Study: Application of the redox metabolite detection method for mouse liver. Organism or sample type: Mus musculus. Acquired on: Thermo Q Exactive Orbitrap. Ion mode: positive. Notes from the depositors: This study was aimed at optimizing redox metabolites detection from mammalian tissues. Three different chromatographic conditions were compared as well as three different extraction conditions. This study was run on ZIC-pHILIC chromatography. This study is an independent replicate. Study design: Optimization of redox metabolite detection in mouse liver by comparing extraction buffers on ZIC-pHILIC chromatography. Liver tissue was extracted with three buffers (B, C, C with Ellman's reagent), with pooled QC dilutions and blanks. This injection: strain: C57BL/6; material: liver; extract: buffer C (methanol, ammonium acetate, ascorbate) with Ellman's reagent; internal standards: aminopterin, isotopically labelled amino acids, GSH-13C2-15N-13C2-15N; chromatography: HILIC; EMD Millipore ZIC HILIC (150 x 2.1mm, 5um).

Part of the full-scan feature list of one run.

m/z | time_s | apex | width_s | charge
157.170 | 559 | 3.9e4 | 53 | -
96.044 | 559 | 3.3e4 | 33 | -
477.398 | 559 | 3.2e4 | 48 | -
152.032 | 561 | 1.1e5 | 13 | -
166.098 | 561 | 4.1e4 | 48 | -
186.160 | 561 | 3.4e4 | 41 | -
186.185 | 561 | 3.4e4 | 39 | -
166.108 | 561 | 3.3e4 | 30 | -
316.982 | 561 | 3.2e4 | 7 | -
198.113 | 561 | 3.1e4 | 30 | -
397.022 | 561 | 3.0e4 | 6 | -
128.082 | 561 | 2.9e4 | 12 | -
212.053 | 562 | 1.6e5 | 13 | -
502.065 | 562 | 1.4e5 | 12 | -
537.041 | 562 | 1.4e5 | 24 | -
172.060 | 562 | 1.0e5 | 15 | -
267.097 | 562 | 9.3e4 | 13 | -
413.000 | 562 | 5.9e4 | 12 | -
235.129 | 562 | 5.8e4 | 13 | -
167.154 | 562 | 4.9e4 | 53 | -
75.093 | 562 | 4.7e4 | 27 | -
229.235 | 562 | 4.7e4 | 50 | -
294.227 | 562 | 4.1e4 | 346 | -
230.140 | 562 | 4.1e4 | 47 | -
182.165 | 562 | 3.9e4 | 53 | -
88.112 | 562 | 3.7e4 | 20 | -
340.268 | 562 | 3.4e4 | 44 | -
298.346 | 562 | 3.1e4 | 27 | -
158.081 | 562 | 2.4e4 | 20 | -
155.043 | 564 | 1.4e5 | 12 | -
185.032 | 564 | 1.3e5 | 14 | -
191.040 | 564 | 1.1e5 | 12 | -
120.044 | 564 | 4.2e4 | 29 | -
173.165 | 564 | 3.9e4 | 66 | -
265.180 | 564 | 3.9e4 | 57 | -
297.058 | 564 | 3.2e4 | 48 | -
206.067 | 564 | 3.1e4 | 52 | -
139.018 | 565 | 1.4e5 | 11 | -
219.995 | 565 | 1.0e5 | 18 | -
237.108 | 565 | 6.1e4 | 21 | -
449.366 | 565 | 5.0e4 | 72 | -
600.519 | 565 | 4.8e4 | 64 | -
272.171 | 565 | 4.3e4 | 16 | -
431.384 | 565 | 3.8e4 | 9 | -
388.181 | 565 | 3.3e4 | 8 | -
360.977 | 565 | 3.3e4 | 26 | -
106.086 | 565 | 3.0e4 | 14 | -
275.258 | 565 | 2.8e4 | 18 | -
160.181 | 565 | 2.7e4 | 20 | -
381.079 | 567 | 1.1e5 | 14 | -
492.405 | 567 | 9.2e4 | 76 | 1
290.087 | 567 | 6.3e4 | 14 | -
419.017 | 567 | 6.1e4 | 11 | -
277.994 | 567 | 5.0e4 | 17 | -
476.322 | 567 | 4.3e4 | 44 | -
148.025 | 567 | 4.2e4 | 66 | -
250.188 | 567 | 4.1e4 | 53 | -
758.567 | 567 | 3.9e4 | 18 | -
141.139 | 567 | 3.7e4 | 32 | -
580.322 | 567 | 3.6e4 | 54 | -
435.012 | 567 | 2.9e4 | 6 | -
323.145 | 567 | 2.7e4 | 15 | -
194.175 | 567 | 2.6e4 | 45 | -
188.176 | 567 | 2.6e4 | 11 | -
408.368 | 567 | 2.6e4 | 14 | -
577.413 | 567 | 2.6e4 | 23 | -
191.128 | 567 | 2.3e4 | 11 | -
559.023 | 567 | 2.3e4 | 14 | -
364.342 | 567 | 2.0e4 | 11 | -
360.150 | 568 | 1.2e5 | 18 | -
326.108 | 568 | 8.4e4 | 15 | -
242.985 | 568 | 6.6e4 | 12 | -
345.126 | 568 | 5.4e4 | 17 | -
236.977 | 568 | 4.1e4 | 17 | -
308.097 | 568 | 3.9e4 | 12 | -
374.063 | 568 | 3.7e4 | 134 | -
126.103 | 568 | 3.6e4 | 35 | -
552.075 | 568 | 3.4e4 | 6 | -
256.263 | 568 | 3.0e4 | 56 | -
333.069 | 568 | 2.7e4 | 17 | -
393.024 | 568 | 2.5e4 | 12 | -
180.044 | 568 | 2.2e4 | 15 | -
214.032 | 570 | 1.3e5 | 21 | -
357.063 | 570 | 8.3e4 | 32 | -
348.089 | 570 | 7.5e4 | 15 | -
709.128 | 570 | 4.2e4 | 14 | -
687.146 | 570 | 3.7e4 | 21 | -
252.123 | 570 | 3.1e4 | 38 | -
576.193 | 570 | 2.9e4 | 9 | -
535.265 | 570 | 2.9e4 | 11 | -
164.136 | 570 | 2.5e4 | 12 | -
731.109 | 570 | 2.4e4 | 15 | -
378.357 | 570 | 2.2e4 | 15 | -
399.032 | 571 | 1.2e5 | 20 | -
322.295 | 571 | 4.7e4 | 55 | -
186.149 | 571 | 3.9e4 | 41 | -
412.060 | 571 | 3.9e4 | 17 | -
178.059 | 571 | 3.8e4 | 15 | -
174.998 | 571 | 3.4e4 | 20 | -
128.071 | 571 | 3.2e4 | 36 | -
